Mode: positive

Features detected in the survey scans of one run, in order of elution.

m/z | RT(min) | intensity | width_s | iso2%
845.216 | 5.34 | 4.8e1 | 3 | -
149.135 | 5.34 | 3.9e1 | 3 | -
102.092 | 5.34 | 2.4e1 | 6 | -
209.159 | 5.35 | 4.9e1 | 2 | -
993.279 | 5.35 | 3.4e1 | 4 | -
169.979 | 5.35 | 9.1e0 | 4 | -
112.018 | 5.36 | 1.7e1 | 8 | -
223.143 | 5.38 | 3.6e1 | 3 | -
115.970 | 5.38 | 1.4e1 | 5 | -
521.246 | 5.39 | 3.4e1 | 6 | -
185.985 | 5.40 | 1.2e1 | 3 | -
155.004 | 5.41 | 2.9e1 | 6 | -
158.007 | 5.41 | 2.1e1 | 7 | -
130.012 | 5.41 | 1.2e1 | 7 | -
159.976 | 5.42 | 9.1e0 | 4 | -
522.260 | 5.43 | 1.4e1 | 3 | -
112.959 | 5.43 | 1.3e1 | 12 | -
775.217 | 5.44 | 2.1e1 | 4 | -
741.212 | 5.44 | 1.3e1 | 6 | -
112.013 | 5.45 | 1.8e1 | 5 | -
685.197 | 5.46 | 1.5e1 | 5 | -
392.264 | 5.47 | 2.7e1 | 4 | -
283.163 | 5.48 | 4.8e1 | 3 | -
186.964 | 5.48 | 3.1e1 | 6 | -
419.156 | 5.48 | 1.9e1 | 3 | -
211.091 | 5.48 | 1.1e1 | 4 | -
742.224 | 5.49 | 1.1e1 | 3 | -
128.954 | 5.50 | 3.8e1 | 6 | -
423.193 | 5.50 | 1.1e1 | 3 | -
479.106 | 5.52 | 1.3e1 | 4 | -
491.127 | 5.53 | 3.1e1 | 3 | -
130.969 | 5.54 | 3.8e1 | 9 | -
111.979 | 5.55 | 1.4e1 | 5 | -
185.990 | 5.55 | 1.1e1 | 3 | -
158.003 | 5.56 | 1.7e1 | 10 | -
100.508 | 5.56 | 9.1e0 | 8 | -
802.247 | 5.56 | 4.9e1 | 4 | -
520.223 | 5.56 | 1.0e1 | 5 | -
479.310 | 5.57 | 1.4e1 | 5 | -
635.293 | 5.58 | 3.4e1 | 3 | -
102.093 | 5.61 | 2.6e1 | 18 | -
185.985 | 5.61 | 1.7e1 | 6 | -
209.087 | 5.61 | 1.3e1 | 3 | -
114.973 | 5.64 | 1.2e1 | 3 | -
519.259 | 5.66 | 2.4e1 | 4 | -
115.969 | 5.66 | 1.6e1 | 9 | -
766.300 | 5.67 | 2.2e1 | 2 | -
158.008 | 5.67 | 1.9e1 | 8 | -
155.001 | 5.69 | 3.5e1 | 5 | -
112.018 | 5.71 | 2.1e1 | 16 | -
285.174 | 5.71 | 1.6e1 | 4 | -
112.964 | 5.71 | 1.3e1 | 4 | -
111.987 | 5.71 | 1.3e1 | 3 | -
494.140 | 5.72 | 1.9e1 | 3 | -
821.277 | 5.72 | 1.3e1 | 5 | -
102.089 | 5.72 | 1.7e1 | 6 | -
110.023 | 5.72 | 1.5e1 | 12 | -
145.935 | 5.73 | 1.1e1 | 4 | -
130.968 | 5.74 | 3.9e1 | 11 | -
229.149 | 5.74 | 2.2e1 | 3 | -
100.511 | 5.76 | 1.2e1 | 10 | -
111.983 | 5.77 | 1.9e1 | 5 | -
725.244 | 5.77 | 9.1e0 | 3 | -
102.093 | 5.78 | 2.1e1 | 6 | -
185.991 | 5.81 | 1.5e1 | 8 | -
186.966 | 5.82 | 2.3e1 | 5 | -
201.014 | 5.82 | 2.1e1 | 7 | -
1125.146 | 5.82 | 1.1e1 | 4 | -
219.109 | 5.83 | 4.9e1 | 3 | -
155.002 | 5.83 | 4.1e1 | 4 | -
110.019 | 5.84 | 1.5e1 | 7 | -
114.972 | 5.84 | 9.7e0 | 5 | -
121.031 | 5.88 | 2.8e1 | 3 | -
100.508 | 5.88 | 1.6e1 | 9 | -
139.990 | 5.88 | 1.0e1 | 5 | -
237.961 | 5.89 | 5.6e1 | 2 | -
775.214 | 5.89 | 4.5e1 | 3 | -
1051.849 | 5.89 | 1.2e1 | 3 | -
177.060 | 5.89 | 1.0e1 | 5 | -
111.021 | 5.90 | 5.0e1 | 38 | -
831.250 | 5.90 | 3.5e1 | 6 | -
831.228 | 5.91 | 4.3e1 | 6 | -
102.093 | 5.93 | 2.4e1 | 7 | -
112.019 | 5.93 | 2.2e1 | 16 | -
1704.916 | 5.94 | 5.9e1 | 4 | -
311.134 | 5.94 | 3.9e1 | 3 | -
689.220 | 5.94 | 3.0e1 | 4 | -
1138.752 | 5.94 | 1.2e1 | 3 | -
185.988 | 5.94 | 1.2e1 | 5 | -
142.962 | 5.94 | 1.0e1 | 8 | -
725.240 | 5.94 | 1.3e1 | 6 | -
745.206 | 5.98 | 3.2e1 | 3 | -
110.022 | 5.98 | 1.6e1 | 13 | -
143.966 | 5.98 | 1.5e1 | 4 | -
102.090 | 5.99 | 2.0e1 | 5 | -
111.985 | 5.99 | 1.8e1 | 8 | -
110.018 | 5.99 | 1.7e1 | 3 | -
155.003 | 6.00 | 3.1e1 | 9 | -
201.011 | 6.00 | 1.9e1 | 7 | -
169.981 | 6.01 | 1.0e1 | 3 | -
631.174 | 6.04 | 5.6e1 | 2 | -
186.963 | 6.04 | 3.6e1 | 10 | -
776.223 | 6.05 | 3.9e1 | 5 | -
497.174 | 6.06 | 1.1e1 | 5 | -
201.016 | 6.07 | 2.4e1 | 8 | -
130.969 | 6.08 | 4.2e1 | 16 | -
331.083 | 6.09 | 2.4e1 | 6 | -
827.291 | 6.09 | 2.0e1 | 4 | -
182.988 | 6.10 | 2.0e1 | 8 | -
629.136 | 6.11 | 3.9e1 | 3 | -
158.005 | 6.16 | 2.2e1 | 8 | -
982.798 | 6.16 | 1.2e1 | 4 | -
130.970 | 6.16 | 4.0e1 | 7 | -
145.935 | 6.16 | 1.1e1 | 4 | -
186.964 | 6.19 | 3.3e1 | 8 | -
982.991 | 6.19 | 1.1e1 | 3 | -
139.981 | 6.21 | 1.2e1 | 5 | -
477.143 | 6.22 | 2.0e1 | 2 | -
100.510 | 6.24 | 1.7e1 | 15 | -
255.018 | 6.24 | 1.4e1 | 3 | -
316.166 | 6.27 | 2.8e1 | 4 | -
111.520 | 6.27 | 1.2e1 | 5 | -
1048.335 | 6.28 | 1.2e1 | 3 | -
169.980 | 6.29 | 1.2e1 | 8 | -
142.969 | 6.30 | 1.0e1 | 6 | -
111.988 | 6.31 | 1.6e1 | 4 | -
197.157 | 6.32 | 3.3e1 | 4 | -
302.265 | 6.32 | 2.8e1 | 3 | -
806.342 | 6.32 | 2.8e1 | 2 | -
257.230 | 6.33 | 5.7e1 | 4 | -
643.380 | 6.33 | 4.3e1 | 3 | -
283.250 | 6.33 | 3.8e1 | 3 | -
399.207 | 6.33 | 3.5e1 | 4 | -
895.282 | 6.33 | 2.3e1 | 2 | -
241.890 | 6.33 | 9.1e0 | 5 | -
128.956 | 6.34 | 4.0e1 | 50 | -
594.167 | 6.34 | 2.0e1 | 4 | -
177.059 | 6.34 | 9.1e0 | 5 | -
457.118 | 6.35 | 5.5e1 | 5 | -
201.014 | 6.35 | 2.1e1 | 7 | -
671.201 | 6.35 | 1.4e1 | 3 | -
128.951 | 6.37 | 3.2e1 | 3 | -
182.986 | 6.38 | 2.4e1 | 5 | -
112.962 | 6.39 | 9.6e0 | 3 | -
111.985 | 6.41 | 1.8e1 | 4 | -
115.968 | 6.42 | 1.7e1 | 4 | -
186.961 | 6.43 | 2.9e1 | 5 | -
195.141 | 6.44 | 3.4e1 | 3 | -
158.007 | 6.44 | 1.7e1 | 8 | -
149.136 | 6.45 | 1.8e1 | 2 | -
145.939 | 6.45 | 1.1e1 | 4 | -
730.212 | 6.46 | 2.8e1 | 4 | -
420.105 | 6.46 | 1.5e1 | 5 | -
110.019 | 6.47 | 2.0e1 | 17 | -
114.975 | 6.49 | 1.0e1 | 5 | -
159.971 | 6.49 | 1.3e1 | 4 | -
185.986 | 6.51 | 1.7e1 | 7 | -
201.012 | 6.52 | 2.5e1 | 6 | -
102.094 | 6.53 | 2.5e1 | 38 | -
128.957 | 6.55 | 3.8e1 | 4 | -
156.969 | 6.55 | 9.1e0 | 4 | -
241.892 | 6.55 | 9.1e0 | 3 | -
169.984 | 6.56 | 1.4e1 | 6 | -
191.148 | 6.56 | 1.1e1 | 4 | -
114.078 | 6.56 | 9.1e0 | 6 | -
185.991 | 6.57 | 1.5e1 | 4 | -
367.274 | 6.57 | 1.2e1 | 3 | -
117.962 | 6.57 | 1.1e1 | 5 | -
110.021 | 6.60 | 2.9e1 | 7 | -
111.520 | 6.60 | 1.3e1 | 9 | -
111.984 | 6.62 | 2.1e1 | 4 | -
115.967 | 6.62 | 1.9e1 | 10 | -
711.358 | 6.62 | 1.5e1 | 3 | -
301.256 | 6.63 | 3.5e1 | 6 | -
513.310 | 6.63 | 3.1e1 | 2 | -
142.962 | 6.63 | 1.4e1 | 6 | -
531.296 | 6.64 | 2.3e1 | 3 | -
171.994 | 6.64 | 1.1e1 | 3 | -
130.970 | 6.65 | 4.7e1 | 42 | -
186.959 | 6.65 | 3.8e1 | 7 | -
182.980 | 6.66 | 2.1e1 | 4 | -
110.017 | 6.67 | 1.6e1 | 3 | -
185.991 | 6.69 | 1.8e1 | 6 | -
158.008 | 6.70 | 2.1e1 | 10 | -
114.077 | 6.71 | 1.2e1 | 3 | -
102.016 | 6.71 | 1.1e1 | 5 | -
201.010 | 6.72 | 2.3e1 | 4 | -
159.120 | 6.73 | 2.1e1 | 3 | -
128.955 | 6.74 | 4.5e1 | 34 | -
186.964 | 6.74 | 3.9e1 | 19 | -
182.986 | 6.74 | 2.1e1 | 3 | -
285.176 | 6.79 | 5.8e1 | 3 | -
115.969 | 6.79 | 2.3e1 | 4 | -
267.166 | 6.79 | 1.7e1 | 3 | -
925.323 | 6.79 | 1.5e1 | 4 | -
111.985 | 6.80 | 1.8e1 | 12 | -
242.896 | 6.82 | 1.0e1 | 3 | -
201.011 | 6.82 | 2.9e1 | 7 | -
877.258 | 6.82 | 1.4e1 | 3 | -
110.021 | 6.83 | 2.2e1 | 14 | -
